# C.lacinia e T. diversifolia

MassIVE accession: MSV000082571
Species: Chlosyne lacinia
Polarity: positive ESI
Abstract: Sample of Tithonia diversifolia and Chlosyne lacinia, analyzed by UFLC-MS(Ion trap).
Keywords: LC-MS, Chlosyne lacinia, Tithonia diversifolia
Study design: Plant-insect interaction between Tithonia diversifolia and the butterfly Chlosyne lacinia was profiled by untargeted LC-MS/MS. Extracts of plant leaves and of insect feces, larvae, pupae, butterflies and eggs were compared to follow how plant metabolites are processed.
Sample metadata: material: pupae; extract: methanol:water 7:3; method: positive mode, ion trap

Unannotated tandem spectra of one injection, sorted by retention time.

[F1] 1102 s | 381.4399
1) [141.1672:10.2]
2) [149.1560:4.5]
3) [155.1362:4.9]
4) [159.1795:4.4]
5) [163.1598:6.4]
6) [171.1878:6.5]
7) [173.1630:7.3]
8) [179.0733:10.9]
9) [181.1772:30.4]
10) [184.1788:5.9]
11) [187.2193:14.0]
12) [197.2198:36.3]
13) [199.2056:21.3]
14) [201.1436:26.4]
15) [205.1051:4.7]
16) [215.1906:53.0]
17) [217.1697:6.1]
18) [225.1705:35.7]
19) [233.1612:7.4]
20) [243.1592:100.0]
21) [247.2436:5.7]
22) [257.1621:4.6]
23) [261.1881:66.4]
24) [275.1934:20.3]
25) [279.1650:7.0]
26) [293.1577:11.2]
27) [331.1740:8.2]
28) [363.2413:5.5]

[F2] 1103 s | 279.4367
1) [149.1496:52.5]
2) [173.1344:3.8]
3) [201.1927:9.9]
4) [202.1481:2.1]
5) [204.2108:2.2]
6) [204.8434:5.4]
7) [205.1749:29.5]
8) [219.1310:100.0]
9) [261.2191:5.5]

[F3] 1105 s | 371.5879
1) [129.9449:8.9]
2) [147.1329:100.0]
3) [147.8331:10.3]
4) [219.1482:2.6]
5) [223.2730:2.6]
6) [241.1956:48.5]
7) [259.2208:74.8]
8) [281.3048:4.1]
9) [285.0858:5.7]
10) [311.3046:3.1]
11) [335.0858:5.9]
12) [354.2915:13.1]
13) [355.1393:32.2]

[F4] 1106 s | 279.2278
1) [149.1408:92.5]
2) [167.1696:6.0]
3) [201.0732:41.4]
4) [204.7629:9.8]
5) [205.0853:43.5]
6) [215.1797:3.9]
7) [219.1030:100.0]
8) [223.1436:15.0]
9) [255.9607:6.6]
10) [261.2484:11.8]

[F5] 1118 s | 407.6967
1) [129.1678:2.8]
2) [130.1233:3.4]
3) [145.0251:3.1]
4) [189.2196:2.6]
5) [238.2730:3.5]
6) [325.3358:4.6]
7) [327.3723:3.7]
8) [344.3486:100.0]
9) [345.3333:13.7]
10) [398.7110:3.5]

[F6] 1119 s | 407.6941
1) [119.1478:2.2]
2) [128.0543:3.3]
3) [135.1783:2.7]
4) [149.0858:3.6]
5) [173.1794:5.8]
6) [187.2106:4.3]
7) [199.2171:4.8]
8) [203.1797:2.9]
9) [217.2107:2.7]
10) [234.1793:5.2]
11) [239.2732:2.1]
12) [259.3083:12.7]
13) [299.3041:2.8]
14) [327.3355:2.3]
15) [328.3984:5.2]
16) [344.4043:100.0]
17) [345.3282:14.2]
18) [349.1793:6.3]
19) [361.3806:7.5]
20) [389.3718:4.9]

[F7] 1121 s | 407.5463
1) [114.0854:2.6]
2) [119.1482:2.9]
3) [168.1236:2.9]
4) [173.2118:7.4]
5) [187.2106:2.4]
6) [189.2040:2.8]
7) [201.1170:2.5]
8) [203.2420:3.0]
9) [224.2128:3.7]
10) [247.2732:2.3]
11) [261.2108:2.1]
12) [262.3045:3.3]
13) [269.1790:2.1]
14) [299.3356:3.3]
15) [309.3356:3.8]
16) [318.8983:2.2]
17) [327.3567:6.6]
18) [343.3129:2.5]
19) [344.4066:100.0]
20) [345.3709:10.2]
21) [361.3793:6.3]
22) [371.3046:2.4]
23) [389.4297:2.4]

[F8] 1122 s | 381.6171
1) [135.1587:6.7]
2) [143.0239:7.8]
3) [144.1485:5.7]
4) [149.1882:7.4]
5) [161.1794:6.2]
6) [163.1477:7.0]
7) [181.1921:35.6]
8) [187.1719:12.3]
9) [197.2072:41.6]
10) [199.1830:19.9]
11) [201.1305:15.8]
12) [215.2331:81.6]
13) [217.1392:14.1]
14) [219.0822:5.4]
15) [221.1914:8.6]
16) [225.2386:26.9]
17) [229.1718:7.0]
18) [231.1676:8.7]
19) [233.2937:11.2]
20) [243.1794:83.7]
21) [247.2231:8.8]
22) [249.2108:7.1]
23) [257.1997:4.8]
24) [261.1862:100.0]
25) [275.2030:34.2]
26) [279.2380:26.6]
27) [281.2111:5.0]
28) [293.2251:15.5]

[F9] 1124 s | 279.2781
1) [149.1188:77.7]
2) [201.1690:8.9]
3) [205.1003:36.8]
4) [219.1631:100.0]
5) [223.2543:4.4]
6) [233.1348:10.1]
7) [250.1794:2.4]
8) [251.1482:4.0]

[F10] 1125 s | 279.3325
1) [149.1304:76.4]
2) [189.1795:3.7]
3) [201.1600:4.8]
4) [205.0966:26.4]
5) [219.1720:100.0]
6) [261.2192:7.8]

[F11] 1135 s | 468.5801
1) [184.1859:100.0]
2) [450.3819:63.2]
3) [450.5515:10.3]

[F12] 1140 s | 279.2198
1) [149.1349:83.3]
2) [175.1482:2.2]
3) [201.1261:10.5]
4) [205.1130:26.6]
5) [219.1392:100.0]
6) [225.0235:4.6]
7) [229.2420:4.7]
8) [243.2357:6.7]
9) [248.0232:7.2]
10) [256.2421:15.5]
